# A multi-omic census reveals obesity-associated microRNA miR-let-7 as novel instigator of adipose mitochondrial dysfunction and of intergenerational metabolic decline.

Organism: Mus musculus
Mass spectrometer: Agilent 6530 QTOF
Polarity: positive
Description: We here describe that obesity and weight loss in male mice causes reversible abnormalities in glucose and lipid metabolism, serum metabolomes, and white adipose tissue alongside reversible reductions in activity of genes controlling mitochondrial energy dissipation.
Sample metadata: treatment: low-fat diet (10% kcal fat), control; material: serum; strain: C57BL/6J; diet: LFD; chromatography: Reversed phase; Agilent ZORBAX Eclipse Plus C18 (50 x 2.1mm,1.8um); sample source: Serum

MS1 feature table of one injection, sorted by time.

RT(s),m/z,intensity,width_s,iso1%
507,435.330,8.5e2,6,-
507,135.002,8.1e2,13,-
508,438.376,8.4e2,3,-
508,418.300,7.3e2,5,-
508,394.349,8.9e2,5,-
508,623.452,8.8e2,11,-
508,147.079,7.3e2,3,-
508,722.508,8.8e2,11,50
508,229.274,8.3e2,9,-
508,352.336,7.9e2,4,-
508,645.475,7.3e2,8,-
509,85.102,2.9e3,58,-
509,894.486,1.1e3,18,-
509,60.045,1.1e3,6,-
509,421.488,7.3e2,2,-
509,810.560,7.1e2,2,-
510,143.032,1.8e3,6,-
510,391.284,1.7e3,17,-
510,435.335,8.8e2,4,-
510,150.026,1.1e3,4,-
510,294.179,9.1e2,7,-
511,443.305,1.4e3,3,-
511,217.108,1.3e3,2,-
511,60.048,1.3e3,2,-
511,703.479,1.1e3,3,49
511,121.173,7.9e2,4,-
511,459.278,9.0e2,2,-
511,997.693,8.2e2,20,-
511,458.284,1.8e3,7,-
511,601.443,1.1e3,4,53
511,377.233,8.6e2,3,-
511,456.305,8.1e2,11,-
512,473.272,8.1e2,9,-
512,147.076,8.0e2,3,-
512,678.477,7.2e2,10,46
512,443.309,1.4e3,2,-
512,104.108,9.6e2,3,-
512,448.352,8.3e2,3,-
512,900.437,8.2e2,3,-
512,128.151,7.7e2,11,-
